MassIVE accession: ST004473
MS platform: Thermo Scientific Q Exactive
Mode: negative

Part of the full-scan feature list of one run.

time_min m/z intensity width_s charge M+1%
16.96 125.036 4.5e4 54 - -
16.97 318.864 2.5e5 6 - -
16.97 180.952 1.3e5 6 - -
16.97 342.826 9.6e4 6 - -
16.97 198.963 6.4e4 7 - -
16.97 95.986 6.1e4 6 - -
16.97 378.886 5.9e4 6 - -
16.97 402.847 5.2e4 3 - -
16.97 282.888 4.8e4 6 - -
16.97 159.053 4.5e4 10 - -
16.97 374.927 4.2e4 6 - -
16.97 157.986 3.8e4 9 - -
16.98 112.986 2.3e5 318 - -
16.98 214.940 1.8e5 8 - -
16.98 274.961 1.3e5 9 - -
16.98 150.002 1.1e5 236 - -
16.98 121.031 9.7e4 54 - -
16.98 358.857 6.8e4 5 - -
16.98 312.917 6.3e4 5 - -
16.98 240.890 4.9e4 7 - -
16.98 338.867 4.0e4 3 - -
16.98 364.891 3.8e4 3 - -
16.98 372.938 3.8e4 5 - -
16.99 260.880 2.8e5 6 - -
16.99 238.917 1.2e5 7 - -
16.99 95.025 6.1e4 311 - -
16.99 424.829 6.0e4 3 - -
16.99 158.925 4.7e4 6 - -
16.99 180.038 4.4e4 201 - -
17.00 192.958 3.1e5 3 - -
17.00 216.929 2.0e5 7 - -
17.00 326.852 1.7e5 6 - -
17.00 304.889 9.4e4 5 - -
17.00 116.035 7.6e4 7 - -
17.00 304.870 7.5e4 7 - -
17.00 296.959 6.0e4 6 - -
17.00 165.050 5.4e4 4 - -
17.00 176.044 4.9e4 5 - -
17.00 114.020 4.8e4 225 - -
17.00 130.040 4.4e4 10 - -
17.01 134.973 2.6e5 9 - -
17.01 400.868 1.3e5 9 - -
17.01 362.912 1.2e5 6 - -
17.01 141.041 1.1e5 3 - -
17.01 408.855 1.1e5 6 - -
17.01 396.909 1.0e5 6 - -
17.01 320.920 7.8e4 5 - -
17.01 206.911 7.5e4 5 - -
17.01 378.962 6.9e4 7 - -
17.01 118.952 6.9e4 7 - -
17.01 271.999 6.7e4 29 - -
17.01 336.888 5.7e4 4 - -
17.01 141.001 5.3e4 4 - -
17.01 159.103 4.6e4 51 - -
17.01 388.852 4.6e4 5 - -
17.02 384.894 3.9e5 5 - -
17.02 400.925 3.6e5 6 - -
17.02 310.878 2.8e5 6 - -
17.02 342.883 1.9e5 6 - -
17.02 334.896 1.7e5 13 - -
17.02 320.914 1.6e5 7 - -
17.02 264.934 1.6e5 6 - -
17.02 256.921 1.3e5 8 - -
17.02 386.873 9.2e4 5 - -
17.02 366.844 9.0e4 3 - -
17.02 338.969 8.8e4 5 - -
17.02 260.937 8.7e4 5 - -
17.02 288.896 8.6e4 6 - -
17.02 444.915 8.5e4 5 - -
17.02 468.876 8.4e4 5 - -
17.02 490.858 7.1e4 6 - -
17.02 182.989 7.0e4 7 - -
17.02 254.961 6.9e4 8 - -
17.02 284.899 6.6e4 2 - -
17.02 348.917 6.0e4 3 - -
17.02 478.912 5.8e4 3 - -
17.02 226.103 5.7e4 101 - -
17.02 80.012 5.7e4 9 - -
17.02 224.978 4.3e4 5 - -
17.02 180.977 4.0e4 4 - -
17.03 240.973 2.4e5 9 - -
17.03 466.897 2.3e5 7 - -
17.03 418.974 2.2e5 11 - -
17.03 392.881 2.0e5 6 - -
17.03 424.886 1.1e5 6 - -
17.03 358.953 1.0e5 9 - -
17.03 99.047 7.3e4 6 - -
17.03 157.006 7.1e4 5 - -
17.03 254.932 6.4e4 4 - -
17.03 454.881 5.7e4 3 - -
17.03 224.916 5.5e4 5 - -
17.03 246.904 5.2e4 3 - -
17.04 336.971 4.1e5 9 - -
17.04 144.975 3.5e5 5 - -
17.04 482.928 2.6e5 7 - -
17.04 474.884 1.6e5 10 - -
17.04 96.939 1.2e5 7 - -
17.04 452.902 1.2e5 7 - -
17.04 206.950 1.1e5 8 - -
17.04 304.946 1.1e5 6 - -
17.04 482.871 9.7e4 9 - -
17.04 296.943 9.0e4 7 - -
17.04 369.923 8.2e4 6 - -
17.04 178.963 7.0e4 10 - -
17.04 404.896 6.6e4 3 - -
17.04 202.953 5.8e4 5 - -
17.04 572.861 5.0e4 4 - -
17.04 300.930 4.4e4 5 - -
17.05 198.966 1.8e5 6 - -
17.05 158.939 1.6e5 3 - -
17.05 526.918 1.0e5 4 - -
17.05 164.978 9.9e4 8 - -
17.05 416.842 6.9e4 7 - -
17.05 247.976 6.5e4 3 - -
17.06 458.967 3.4e5 8 - -
17.06 376.907 3.4e5 12 - -
17.06 240.947 2.3e5 13 - -
17.06 345.962 2.1e5 10 1 30
17.06 346.938 1.8e5 7 - -
17.06 180.931 1.8e5 4 - -
17.06 131.083 1.7e5 18 - -
17.06 194.906 1.6e5 3 - -
17.06 370.899 1.3e5 6 - -
17.06 416.899 1.2e5 10 - -
17.06 350.870 1.2e5 6 - -
17.06 402.917 1.1e5 5 - -
17.06 82.030 9.3e4 54 - -
17.06 272.922 8.2e4 6 - -
17.06 261.979 7.6e4 6 - -
17.06 670.895 6.0e4 5 - -
17.07 380.935 3.5e5 10 - -
17.07 222.913 3.0e5 5 - -
17.07 99.038 2.8e5 5 - -
17.07 408.912 2.7e5 6 - -
17.07 462.938 2.3e5 8 - -
17.07 346.957 2.1e5 8 - -
17.07 151.061 1.6e5 75 - -
17.07 268.925 1.6e5 10 - -
17.07 247.105 1.3e5 7 - -
17.07 564.931 1.3e5 10 - -
17.07 109.041 1.2e5 7 - -
17.07 303.951 1.2e5 7 - -
17.07 506.889 8.1e4 5 - -
17.07 99.926 8.0e4 5 - -
17.07 370.918 7.8e4 6 - -
17.08 101.981 3.0e5 5 - -
17.08 490.915 2.5e5 8 - -
17.08 181.087 2.4e5 6 - -
17.08 427.965 2.2e5 15 - -
17.08 510.944 1.9e5 10 - -
17.08 548.900 1.8e5 7 - -
17.08 354.925 1.4e5 6 - -
17.08 82.003 1.3e5 2 - -
17.08 177.983 1.3e5 9 - -
17.08 540.970 1.2e5 5 - -
17.08 427.957 1.1e5 4 - -
17.08 263.148 1.1e5 6 - -
17.08 131.071 8.4e4 6 - -
17.08 345.953 7.9e4 3 - -
17.08 272.958 7.3e4 5 - -
17.08 179.976 7.2e4 11 - -
17.08 386.949 6.6e4 5 - -
17.08 287.969 6.3e4 4 - -
17.08 198.075 5.6e4 6 - -
17.08 524.939 3.4e5 12 - -
17.08 280.969 1.2e5 6 - -
17.08 345.219 8.2e4 6 - -
17.08 616.908 8.2e4 5 - -
17.08 159.965 7.0e4 4 - -
17.08 580.848 6.7e4 3 - -
17.08 140.009 6.5e4 6 - -
17.08 387.267 6.3e4 6 - -
17.09 304.940 3.3e5 19 - -
17.09 201.020 2.4e5 17 - -
17.09 362.988 2.2e5 11 - -
17.09 556.887 1.9e5 7 - -
17.09 498.902 1.2e5 9 - -
17.09 299.006 1.0e5 6 - -
17.09 203.033 9.8e4 8 - -
17.09 552.928 8.9e4 3 - -
17.10 244.963 4.0e5 12 - -
17.10 592.947 2.3e5 10 - -
17.10 232.979 2.2e5 6 - -
17.10 428.941 1.1e5 9 - -
17.10 592.966 9.9e4 6 - -
17.10 404.980 6.9e4 5 - -
17.11 223.125 3.2e5 7 - -
17.11 638.890 2.1e5 8 - -
17.11 572.919 1.9e5 11 - -
17.11 248.961 1.4e5 3 - -
17.11 451.975 1.3e5 16 - -
17.11 173.957 1.3e5 6 - -
17.11 369.972 1.1e5 10 - -
17.11 492.907 8.4e4 4 - -
17.11 485.999 4.5e4 3 - -
17.12 98.975 2.9e5 8 - -
17.12 436.928 1.8e5 8 - -
17.12 314.969 1.7e5 18 - -
17.12 305.192 1.6e5 7 - -
17.12 344.811 1.6e5 6 - -
